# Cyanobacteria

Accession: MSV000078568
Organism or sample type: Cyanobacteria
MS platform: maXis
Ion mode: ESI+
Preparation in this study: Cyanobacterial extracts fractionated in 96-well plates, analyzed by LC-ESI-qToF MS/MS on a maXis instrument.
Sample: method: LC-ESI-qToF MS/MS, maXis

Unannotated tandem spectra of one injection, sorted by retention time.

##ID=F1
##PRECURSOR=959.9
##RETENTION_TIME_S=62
mass | rel_int
----- | -----
960.0 | 999
960.1 | 161
731.4 | 83
859.6 | 81
801.6 | 73
200.1 | 72
227.9 | 72
394.2 | 67
756.6 | 67
810.1 | 67
813.6 | 67
804.6 | 63
147.7 | 62
701.6 | 62
802.7 | 62
835.1 | 60
829.1 | 57

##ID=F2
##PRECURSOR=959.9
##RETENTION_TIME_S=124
mass | rel_int
----- | -----
960.0 | 999
480.8 | 71
836.9 | 65
293.2 | 60
499.0 | 59
773.8 | 59
585.7 | 55
672.4 | 55
745.2 | 55
805.6 | 53
563.8 | 52
850.6 | 50
958.0 | 47

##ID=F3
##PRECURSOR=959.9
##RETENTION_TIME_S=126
mass | rel_int
----- | -----
960.0 | 999
903.8 | 93
662.3 | 87
101.0 | 82
818.2 | 75
130.0 | 73
134.0 | 73
714.8 | 73
850.2 | 73
834.1 | 72
863.3 | 72
408.0 | 70
717.4 | 67
803.3 | 67
820.0 | 67
848.0 | 63
777.6 | 62
960.2 | 62
880.9 | 58
959.9 | 40

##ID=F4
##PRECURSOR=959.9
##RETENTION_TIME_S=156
mass | rel_int
----- | -----
960.0 | 999
794.7 | 93
805.1 | 73
695.2 | 72
875.1 | 66
820.7 | 62
740.1 | 60
895.9 | 60
847.9 | 59
808.9 | 57
815.0 | 57
844.0 | 57
960.2 | 57
633.8 | 56
831.7 | 56
878.6 | 56
179.0 | 54
791.7 | 54
866.7 | 54
955.3 | 53
569.8 | 52
959.7 | 50
900.8 | 34

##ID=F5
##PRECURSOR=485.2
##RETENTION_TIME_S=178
mass | rel_int
----- | -----
485.2 | 999
347.2 | 674
483.3 | 587
466.3 | 539
452.3 | 507
470.3 | 476
175.1 | 468
483.1 | 468
388.5 | 436
173.1 | 420
414.0 | 412
421.5 | 396
440.9 | 396
392.2 | 389
396.2 | 389
413.3 | 373
413.4 | 373
467.3 | 373
327.8 | 365
385.1 | 365
407.3 | 325
425.0 | 325
257.1 | 317
409.2 | 317
412.3 | 317
147.1 | 309
232.9 | 309
265.1 | 309
316.6 | 309
424.9 | 309
149.0 | 301
272.1 | 293
469.2 | 293
397.2 | 285
430.7 | 285
441.5 | 285

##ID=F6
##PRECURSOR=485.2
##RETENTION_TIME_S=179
mass | rel_int
----- | -----
485.2 | 999
466.3 | 459
485.3 | 420
244.8 | 388
413.3 | 371
403.0 | 344
392.2 | 339
424.2 | 311
295.3 | 306
475.7 | 306
398.7 | 284
79.7 | 279
304.1 | 279
189.1 | 273
199.2 | 273
344.5 | 273
216.4 | 268
227.2 | 268
377.2 | 268
331.1 | 262
285.1 | 257
476.8 | 257
483.2 | 257
330.8 | 251
470.3 | 251
209.1 | 240
214.2 | 240
395.2 | 240
431.3 | 240
241.1 | 229
347.9 | 224
412.3 | 224
458.1 | 224
143.1 | 218
135.1 | 213
247.1 | 213

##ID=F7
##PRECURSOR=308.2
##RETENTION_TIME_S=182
mass | rel_int
----- | -----
308.2 | 999
261.6 | 127
101.0 | 120
306.2 | 110
154.0 | 95
268.5 | 95
237.0 | 93
257.9 | 90
263.1 | 90
308.3 | 87
154.1 | 86
281.2 | 82
109.1 | 80
115.1 | 80
175.1 | 79
262.6 | 79
249.1 | 78
114.0 | 75
202.5 | 75
220.0 | 75
224.0 | 75
263.9 | 75
295.5 | 75
135.0 | 72
135.1 | 72
243.6 | 72
171.0 | 71
288.2 | 71
187.8 | 68
197.1 | 68
233.1 | 68
246.5 | 68
275.2 | 66
305.0 | 66
154.9 | 65
177.0 | 65

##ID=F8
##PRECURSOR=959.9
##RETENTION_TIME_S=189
mass | rel_int
----- | -----
960.0 | 999
927.7 | 118
366.2 | 106
439.3 | 106
892.7 | 102
802.9 | 98
884.7 | 98
615.0 | 96
617.8 | 92
805.7 | 92
879.3 | 92
258.6 | 90
532.8 | 90
789.0 | 90
755.8 | 88
318.2 | 82
318.9 | 82
457.1 | 82
495.8 | 82
882.4 | 80
457.3 | 79
845.1 | 79
906.9 | 79
931.2 | 79
259.9 | 77
959.6 | 77
869.6 | 75
896.1 | 75
710.0 | 73
769.7 | 73
794.7 | 73
863.3 | 73
680.7 | 71
688.0 | 71
818.0 | 71
241.2 | 69

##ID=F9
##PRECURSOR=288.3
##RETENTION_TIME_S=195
mass | rel_int
----- | -----
288.3 | 999
220.9 | 150
101.0 | 135
211.2 | 112
286.3 | 107
286.2 | 96
242.9 | 81
288.1 | 77
68.6 | 76
231.4 | 76
189.1 | 72
169.0 | 70
206.7 | 69
116.1 | 68
121.1 | 68
231.1 | 65
259.2 | 65
288.1 | 65
252.1 | 62
273.2 | 61
259.1 | 59
260.1 | 59
260.9 | 59
263.9 | 59
284.1 | 59
188.9 | 58
110.7 | 57
203.4 | 57
218.0 | 57
229.2 | 55
269.2 | 55
135.0 | 54
235.1 | 54
251.2 | 54
276.4 | 54
195.5 | 51

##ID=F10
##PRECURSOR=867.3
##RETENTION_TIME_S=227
mass | rel_int
----- | -----
453.2 | 999
454.2 | 381
455.2 | 276
437.2 | 138
456.2 | 96
456.2 | 83
589.1 | 65
406.8 | 64
753.1 | 61
451.3 | 58
392.7 | 57
754.3 | 53
273.1 | 52
285.9 | 52
434.8 | 52
280.3 | 50
357.9 | 50
457.2 | 50
660.8 | 50
797.3 | 49
437.1 | 46
438.2 | 46
787.3 | 46
378.1 | 44
475.2 | 44
515.8 | 44
668.1 | 44
453.3 | 43
228.3 | 42
775.7 | 41
867.1 | 38

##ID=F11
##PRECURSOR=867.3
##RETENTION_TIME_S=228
mass | rel_int
----- | -----
453.2 | 999
454.2 | 360
455.2 | 142
437.2 | 61
422.0 | 53
364.3 | 49
366.6 | 48
645.5 | 45
587.1 | 43
744.0 | 43
416.3 | 41
803.3 | 40
437.2 | 39
382.5 | 38
750.3 | 38
438.2 | 35
618.8 | 35
778.7 | 35
802.6 | 34
303.2 | 33
362.9 | 33
741.5 | 33
769.8 | 33
824.8 | 33
179.0 | 33
438.4 | 33
453.0 | 33
625.8 | 33
437.1 | 32
453.9 | 32
466.9 | 32
792.4 | 32
867.6 | 32
227.0 | 31
414.8 | 31
449.9 | 31

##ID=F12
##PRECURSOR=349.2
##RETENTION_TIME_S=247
mass | rel_int
----- | -----
349.2 | 999
347.1 | 114
249.6 | 105
331.5 | 99
273.1 | 95
175.2 | 87
316.2 | 87
305.9 | 84
296.4 | 82
315.7 | 77
98.0 | 75
290.9 | 74
320.9 | 74
258.7 | 72
328.2 | 72
223.5 | 70
233.1 | 70
118.5 | 68
215.0 | 68
221.0 | 68
248.9 | 68
307.0 | 68
128.7 | 67
188.9 | 67
256.0 | 67
135.1 | 65
172.1 | 65
226.0 | 62
282.1 | 62
163.0 | 60
170.4 | 60
189.1 | 60
239.2 | 60
250.2 | 60
293.5 | 60
305.0 | 60

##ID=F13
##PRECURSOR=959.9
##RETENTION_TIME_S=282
mass | rel_int
----- | -----
960.0 | 999
166.3 | 118
783.8 | 99
902.0 | 95
654.6 | 93
173.1 | 88
890.7 | 88
811.4 | 85
896.6 | 83
434.1 | 80
901.4 | 80
814.7 | 78
822.7 | 78
757.7 | 74
823.8 | 74
427.2 | 71
857.9 | 71
369.2 | 69
490.2 | 69
543.7 | 69
870.7 | 69
749.4 | 67
752.3 | 67
886.7 | 67
153.1 | 66
259.2 | 64
912.7 | 64
696.4 | 62
801.5 | 62
958.0 | 62
916.2 | 60
883.8 | 55
828.9 | 54
959.9 | 41

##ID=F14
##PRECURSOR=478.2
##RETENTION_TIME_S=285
mass | rel_int
----- | -----
478.2 | 999
475.3 | 50
311.9 | 40
386.2 | 36
342.1 | 35
137.0 | 31
231.2 | 30
411.3 | 30
425.9 | 29
441.7 | 29
448.9 | 29
58.6 | 28
146.2 | 28
319.6 | 28
328.4 | 28
342.1 | 28
476.3 | 28
137.1 | 28
439.0 | 28
226.2 | 27
375.6 | 27
283.9 | 26
364.9 | 26
378.9 | 26
414.3 | 26
477.9 | 26
410.2 | 26
431.0 | 26
299.1 | 25
359.9 | 25
368.9 | 25
371.9 | 25
383.9 | 25
202.2 | 24
294.2 | 24
197.0 | 23

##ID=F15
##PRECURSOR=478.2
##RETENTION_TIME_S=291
mass | rel_int
----- | -----
478.2 | 999
476.2 | 9
431.0 | 8
277.0 | 8
477.9 | 8
449.8 | 8
256.9 | 7
419.9 | 7
271.0 | 7
425.1 | 7
364.9 | 7
407.1 | 7
414.0 | 7
467.2 | 6
269.2 | 6
388.5 | 6
445.8 | 6
450.1 | 6
478.5 | 6
414.7 | 6
478.1 | 6
215.8 | 6
261.8 | 6
333.8 | 6
381.0 | 6
384.9 | 6
259.1 | 6
416.9 | 6
447.8 | 6
325.7 | 6
429.3 | 6
468.7 | 6
476.1 | 6
226.9 | 6
337.0 | 6
411.0 | 6

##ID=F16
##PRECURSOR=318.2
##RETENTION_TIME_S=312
mass | rel_int
----- | -----
318.2 | 999
316.3 | 103
316.2 | 68
181.0 | 61
318.2 | 56
296.4 | 54
66.1 | 53
305.2 | 53
161.1 | 53
274.7 | 50
293.6 | 48
96.6 | 47
318.1 | 44
122.4 | 42
170.1 | 41
163.0 | 40
148.1 | 38
129.0 | 38
257.1 | 38
174.0 | 37
230.9 | 36
101.6 | 35
181.1 | 34
187.0 | 34
281.6 | 34
191.3 | 33
206.0 | 33
249.2 | 33
256.2 | 33
106.1 | 32
77.9 | 31
241.2 | 31
254.1 | 31
90.3 | 30
155.9 | 30
168.9 | 30

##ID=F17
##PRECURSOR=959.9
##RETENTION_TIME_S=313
mass | rel_int
----- | -----
960.0 | 999
570.3 | 95
892.8 | 81
130.2 | 69
822.8 | 69
851.3 | 68
622.8 | 67
852.7 | 67
776.4 | 65
828.8 | 65
911.0 | 65
691.8 | 64
903.9 | 64
748.7 | 62
797.7 | 62
821.0 | 62
875.0 | 62
911.7 | 62
932.0 | 62
612.9 | 61
816.3 | 61
888.6 | 61
742.3 | 59
823.2 | 59
861.8 | 59
872.5 | 59
894.3 | 59
262.9 | 58
876.9 | 58
507.5 | 56
796.9 | 56
687.8 | 55
959.9 | 55
159.0 | 53
260.9 | 53
301.2 | 53

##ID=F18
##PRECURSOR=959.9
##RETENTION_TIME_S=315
mass | rel_int
----- | -----
960.0 | 999
227.0 | 77
957.2 | 58
747.7 | 56
861.2 | 56
843.7 | 55
860.6 | 55
879.9 | 55
906.3 | 55
148.0 | 54
895.9 | 53
318.2 | 52
824.6 | 52
902.3 | 52
855.9 | 51
407.2 | 50
691.0 | 50
811.1 | 50
892.8 | 50
893.9 | 50
957.5 | 50
957.6 | 50
783.0 | 48
875.7 | 48
893.9 | 48
159.0 | 47
513.4 | 47
837.1 | 47
726.8 | 46
881.8 | 46
915.6 | 46
771.3 | 45
861.3 | 45
894.8 | 45
207.7 | 44
588.7 | 44

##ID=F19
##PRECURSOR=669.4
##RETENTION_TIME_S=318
mass | rel_int
----- | -----
669.4 | 999
557.3 | 67
433.2 | 57
288.1 | 56
598.8 | 56
190.7 | 55
511.3 | 52
651.0 | 52
488.8 | 49
610.4 | 48
159.0 | 45
171.0 | 45
200.1 | 45
516.9 | 45
574.8 | 45
512.1 | 44
548.4 | 44
391.2 | 43
590.8 | 41
375.1 | 40
514.8 | 40
541.9 | 40
639.9 | 40
359.2 | 39
294.9 | 38
468.8 | 38
105.9 | 37
318.2 | 37
440.8 | 37
466.9 | 37
501.3 | 37
651.1 | 37
669.7 | 37
669.6 | 29

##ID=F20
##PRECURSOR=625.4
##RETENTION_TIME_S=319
mass | rel_int
----- | -----
625.4 | 999
235.1 | 77
329.0 | 73
545.3 | 68
135.1 | 65
276.1 | 65
209.1 | 64
341.2 | 61
399.6 | 61
427.2 | 61
159.0 | 59
316.9 | 59
226.9 | 56
490.8 | 56
621.4 | 56
518.4 | 53
424.9 | 47

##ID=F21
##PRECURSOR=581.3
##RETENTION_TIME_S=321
mass | rel_int
----- | -----
581.4 | 999
277.2 | 75
217.2 | 68
524.9 | 67
331.2 | 56
487.8 | 53
525.1 | 53
50.3 | 51
277.1 | 51
490.2 | 51
520.5 | 50
413.3 | 49
503.8 | 49
243.1 | 48
338.2 | 48
543.1 | 48
226.9 | 47
293.0 | 47
485.3 | 47
408.9 | 46
300.2 | 45
367.9 | 45
577.9 | 44
579.4 | 44
231.9 | 42
404.8 | 42
456.8 | 42
504.8 | 42
579.4 | 42
169.0 | 41
579.3 | 41
171.1 | 40
441.9 | 40
450.8 | 40
469.8 | 40
290.9 | 39

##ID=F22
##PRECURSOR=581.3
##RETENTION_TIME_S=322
mass | rel_int
----- | -----
581.4 | 999
97.6 | 27
501.1 | 25
319.0 | 25
484.9 | 25
341.1 | 24
171.1 | 24
439.9 | 23
331.2 | 21
568.1 | 21
227.1 | 21
347.6 | 21
475.8 | 21
579.1 | 21
188.0 | 21
448.8 | 21
578.4 | 21
472.8 | 20
71.7 | 20
121.0 | 20
289.9 | 20
375.0 | 20
378.5 | 20
534.8 | 20
573.3 | 20
427.2 | 19
444.2 | 19
519.5 | 19
243.1 | 19
382.3 | 19
499.2 | 19
518.8 | 19
543.0 | 19
375.2 | 18
413.3 | 18
455.8 | 18

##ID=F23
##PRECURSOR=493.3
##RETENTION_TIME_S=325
mass | rel_int
----- | -----
493.3 | 999
363.1 | 60
354.2 | 52
110.5 | 49
171.1 | 49
155.0 | 48
246.1 | 47
490.7 | 47
142.1 | 46
412.0 | 43
156.1 | 42
464.8 | 41
243.1 | 40
429.5 | 39
221.0 | 38
422.7 | 38
186.1 | 36
227.0 | 36
306.8 | 36
312.9 | 36
426.2 | 36
203.1 | 34
493.2 | 34
184.1 | 33
378.9 | 33
381.2 | 33
491.2 | 33

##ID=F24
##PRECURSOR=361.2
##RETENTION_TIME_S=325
mass | rel_int
----- | -----
361.2 | 999
359.2 | 86
155.1 | 62
137.0 | 61
228.1 | 59
129.6 | 58
255.4 | 57
234.7 | 55
288.5 | 55
318.6 | 55
305.1 | 54
219.7 | 53
361.3 | 51
217.2 | 49
318.9 | 48
133.0 | 46
299.2 | 46
226.9 | 44

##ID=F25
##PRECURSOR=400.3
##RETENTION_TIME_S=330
mass | rel_int
----- | -----
271.2 | 999
383.3 | 356
121.1 | 158
165.1 | 149
384.3 | 135
272.2 | 126
391.9 | 110
227.1 | 101
261.2 | 101
378.2 | 97
269.9 | 95
225.3 | 92
158.1 | 86
161.1 | 86
247.1 | 86
254.9 | 84
177.1 | 81
238.4 | 81
384.9 | 81
273.2 | 79
227.9 | 77
89.6 | 75
185.1 | 74
380.2 | 74
133.1 | 72
226.2 | 72
127.0 | 70
397.2 | 70
400.3 | 70
283.1 | 68
338.0 | 66
113.1 | 65
209.1 | 65
217.2 | 65
249.1 | 65
135.2 | 63

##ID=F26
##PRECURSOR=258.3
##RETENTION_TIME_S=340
mass | rel_int
----- | -----
258.3 | 999
256.3 | 235
256.3 | 177
173.5 | 79
227.1 | 77
180.0 | 67
167.2 | 65
198.0 | 65
230.1 | 65
228.9 | 63
238.1 | 60
104.9 | 59
189.0 | 59
228.6 | 58
244.9 | 57
103.1 | 55
125.1 | 55
207.5 | 55
243.9 | 55
63.4 | 54
195.2 | 54
180.1 | 53
221.2 | 53
184.0 | 50
209.2 | 49
237.1 | 49
111.1 | 48
201.0 | 48
224.2 | 48
238.2 | 48
240.3 | 48
256.2 | 48
104.4 | 46
250.9 | 46
135.0 | 45
223.2 | 45

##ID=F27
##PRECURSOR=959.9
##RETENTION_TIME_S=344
mass | rel_int
----- | -----
960.0 | 999
914.1 | 90
227.0 | 83
814.7 | 77
910.0 | 77
840.9 | 74
249.1 | 69
230.0 | 67
161.0 | 64
960.1 | 63
818.5 | 62
884.5 | 62
765.4 | 60
803.9 | 59
883.6 | 59
423.1 | 57
830.8 | 57
882.4 | 57
903.8 | 56
939.1 | 56
174.9 | 55
501.1 | 55
781.4 | 55
875.7 | 55
656.3 | 53
804.7 | 53
877.2 | 53
286.1 | 52
669.3 | 52
749.3 | 52
847.8 | 52
859.3 | 52
882.6 | 52
632.8 | 50
734.7 | 50
857.5 | 50

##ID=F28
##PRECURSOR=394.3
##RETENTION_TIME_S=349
mass | rel_int
----- | -----
394.3 | 999
149.0 | 107
391.2 | 74
391.2 | 72
301.1 | 62
267.2 | 60
306.8 | 60
356.5 | 60
226.8 | 58
336.9 | 58
319.2 | 57
118.0 | 55
163.1 | 54
345.3 | 52
125.7 | 50
337.2 | 50
347.4 | 50
354.4 | 50
356.2 | 50
378.0 | 50
109.0 | 49
325.7 | 49
372.2 | 47
125.3 | 46
251.1 | 46
287.2 | 46
350.9 | 44
392.2 | 44
155.0 | 43
375.1 | 43
150.3 | 42
282.2 | 42
315.2 | 41
317.2 | 41
357.0 | 41
237.9 | 40

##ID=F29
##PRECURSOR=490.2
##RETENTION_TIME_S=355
mass | rel_int
----- | -----
490.3 | 999
226.9 | 88
401.2 | 80
442.2 | 78
465.2 | 75
420.2 | 74
383.1 | 69
434.5 | 61
356.9 | 60
418.0 | 59
368.9 | 57
217.2 | 54
391.8 | 54
482.0 | 54
283.0 | 53
288.9 | 53
263.1 | 52
337.3 | 51
425.0 | 51
406.7 | 49
485.9 | 49
408.8 | 47
213.1 | 46
310.8 | 46
354.1 | 45
457.9 | 44
278.2 | 43
353.9 | 43
407.5 | 43
419.2 | 43
424.2 | 43
413.3 | 42
419.2 | 42
159.0 | 41
490.1 | 41
203.5 | 40

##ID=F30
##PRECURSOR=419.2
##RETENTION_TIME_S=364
mass | rel_int
----- | -----
419.3 | 999
417.3 | 349
419.2 | 118
288.9 | 98
273.2 | 88
258.0 | 79
382.1 | 76
92.0 | 74
380.0 | 74
165.1 | 70
319.2 | 67
416.7 | 66
295.2 | 65
350.9 | 65
186.1 | 63
243.1 | 63
300.9 | 63
320.3 | 63
379.2 | 63
377.1 | 62
323.1 | 59
133.9 | 58
177.1 | 58
285.1 | 58
263.9 | 56
293.1 | 56
330.0 | 56
155.1 | 55
251.9 | 55
310.2 | 55
354.1 | 54
419.1 | 54
297.1 | 52
309.2 | 52
272.9 | 51
340.2 | 51

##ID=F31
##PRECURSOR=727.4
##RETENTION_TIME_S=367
mass | rel_int
----- | -----
727.5 | 999
725.4 | 37
727.6 | 34
673.9 | 30
170.1 | 30
351.0 | 29
680.0 | 29
642.4 | 28
671.7 | 28
628.8 | 26
686.4 | 26
665.4 | 26
727.1 | 26
401.2 | 25
614.8 | 25
664.8 | 25
529.3 | 24
46.0 | 23
362.3 | 23
528.9 | 23
686.1 | 23
722.2 | 23
192.1 | 23
420.2 | 23
727.0 | 23
437.2 | 22
442.3 | 22
633.7 | 22
641.3 | 22
212.9 | 22
691.3 | 22
570.2 | 21
579.8 | 21
397.2 | 21
472.8 | 21
652.7 | 21

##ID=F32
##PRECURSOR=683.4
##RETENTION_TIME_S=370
mass | rel_int
----- | -----
683.4 | 999
380.3 | 41
533.8 | 29
628.9 | 28
612.5 | 27
661.2 | 27
375.2 | 26
293.2 | 26
214.0 | 24
354.6 | 24
629.4 | 24
679.5 | 24
530.9 | 23
680.5 | 23
611.3 | 23
175.1 | 22
381.2 | 22
674.7 | 22
435.2 | 21
569.4 | 20
639.3 | 20
99.5 | 20
415.3 | 20
558.3 | 20
597.3 | 19
463.2 | 18
550.8 | 18

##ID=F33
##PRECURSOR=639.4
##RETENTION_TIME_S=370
mass | rel_int
----- | -----
639.4 | 999
227.0 | 57
584.8 | 49
249.2 | 41
183.1 | 40
575.6 | 40
199.1 | 40
266.7 | 39
485.2 | 38
409.5 | 36
394.9 | 36
75.7 | 33
450.2 | 33
496.3 | 33
553.3 | 33
235.2 | 32
331.2 | 32
269.5 | 31
336.3 | 31
442.3 | 31
507.2 | 31
551.8 | 31
636.5 | 31
331.2 | 30
391.2 | 30
288.9 | 29
553.3 | 29
243.1 | 28
341.2 | 28
343.1 | 28
438.1 | 27
546.8 | 27
636.4 | 23

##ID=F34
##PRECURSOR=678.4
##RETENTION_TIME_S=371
mass | rel_int
----- | -----
678.5 | 999
375.2 | 552
161.1 | 541
588.3 | 531
312.7 | 520
473.3 | 479
549.1 | 479
609.8 | 479
654.9 | 479
159.0 | 468
272.9 | 468
347.9 | 468
661.5 | 468
266.9 | 458
300.2 | 448
386.2 | 448
564.7 | 448
216.9 | 437
465.0 | 437
380.3 | 427
129.1 | 416
247.2 | 416
423.2 | 416
303.1 | 406
347.0 | 406
435.6 | 406
540.8 | 406
165.1 | 395
350.9 | 395
360.8 | 385
374.9 | 385
469.3 | 385
289.3 | 364
504.8 | 364
678.3 | 364
675.4 | 312

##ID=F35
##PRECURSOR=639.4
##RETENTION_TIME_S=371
mass | rel_int
----- | -----
639.4 | 999
592.8 | 16
425.9 | 16
569.1 | 16
329.2 | 15
336.2 | 15
631.5 | 15
350.1 | 15
639.0 | 15
133.1 | 14
146.4 | 14
335.2 | 14
523.9 | 14
390.8 | 14
474.9 | 14
594.8 | 14
227.0 | 13
306.2 | 13
639.6 | 13
305.0 | 13
413.3 | 13
488.9 | 13
532.7 | 13
537.3 | 13
352.1 | 12
271.1 | 12
381.2 | 12
382.3 | 12
402.4 | 12
570.1 | 12
140.1 | 12
211.1 | 12
213.1 | 12
246.1 | 12
288.9 | 12
414.2 | 12

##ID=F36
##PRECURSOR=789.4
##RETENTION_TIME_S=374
mass | rel_int
----- | -----
789.4 | 999
662.3 | 131
663.3 | 74
664.3 | 29
789.1 | 28
227.0 | 25
565.3 | 20
698.9 | 19
466.2 | 19
397.2 | 18
554.3 | 18
566.3 | 18
220.1 | 18
786.3 | 18
709.3 | 17
690.7 | 17
415.8 | 16
624.8 | 16
717.2 | 16
789.3 | 16
379.6 | 15
467.5 | 15
719.3 | 15
745.5 | 15
419.2 | 15
652.7 | 15
688.7 | 15
695.4 | 15
713.1 | 15
775.7 | 15
598.3 | 15
710.1 | 15
467.5 | 14
499.3 | 14
509.3 | 14
269.9 | 14

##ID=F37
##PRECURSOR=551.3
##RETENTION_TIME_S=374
mass | rel_int
----- | -----
551.4 | 999
465.2 | 47
551.1 | 42
465.3 | 41
517.0 | 41
288.9 | 39
498.1 | 39
287.0 | 39
357.2 | 39
111.0 | 38
186.1 | 38
199.1 | 38
350.9 | 38
519.7 | 36
239.9 | 35
336.3 | 35
539.0 | 34
288.9 | 33
301.1 | 33
466.3 | 32
551.1 | 32
236.4 | 30
500.7 | 30
532.4 | 30
141.0 | 30
405.2 | 30
475.0 | 29
502.2 | 29
505.1 | 29
157.1 | 28
263.2 | 28
425.2 | 28
444.8 | 28
448.8 | 28
498.2 | 28

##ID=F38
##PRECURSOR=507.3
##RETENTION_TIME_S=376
mass | rel_int
----- | -----
507.3 | 999
507.3 | 116
155.1 | 114
411.2 | 105
381.2 | 88
164.1 | 87
398.3 | 77
404.2 | 73
421.2 | 72
366.9 | 69
421.3 | 69
113.1 | 66
359.8 | 66
220.9 | 65
505.3 | 65
165.1 | 62
188.1 | 62
192.1 | 62
215.1 | 60
406.3 | 60
430.2 | 60
61.4 | 59
163.1 | 59
260.1 | 58
287.2 | 58
336.2 | 58
370.9 | 58
181.1 | 56
442.1 | 56
464.8 | 56
504.3 | 56
200.1 | 55
232.9 | 55
288.9 | 55
399.8 | 53
200.1 | 52

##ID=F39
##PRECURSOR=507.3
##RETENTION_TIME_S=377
mass | rel_int
----- | -----
507.3 | 999
287.1 | 70
421.2 | 64
163.1 | 53
127.0 | 51
422.2 | 48
291.8 | 47
243.1 | 46
288.9 | 44
155.1 | 43
199.1 | 43
253.3 | 43
379.1 | 43
141.1 | 41
467.2 | 41
350.9 | 40
159.0 | 39
213.1 | 39
373.9 | 39
435.2 | 39
135.1 | 38
313.1 | 38
486.1 | 37
171.1 | 36
469.8 | 36
438.2 | 35
289.9 | 34
420.9 | 34
505.0 | 34
505.7 | 34
203.1 | 33
386.2 | 33
412.4 | 33
428.3 | 33
507.4 | 33
504.2 | 28

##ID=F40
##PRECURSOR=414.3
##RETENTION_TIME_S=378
mass | rel_int
----- | -----
271.2 | 999
397.3 | 271
272.2 | 205
398.3 | 132
183.1 | 115
264.1 | 95
414.3 | 95
121.1 | 88
412.7 | 86
290.0 | 84
148.1 | 82
379.9 | 80
227.1 | 79
159.0 | 75
165.1 | 75
368.8 | 73
317.8 | 71
119.0 | 70
247.2 | 68
130.8 | 66
226.9 | 66
68.3 | 64
225.1 | 64
273.1 | 64
412.1 | 64
265.3 | 57
399.3 | 51
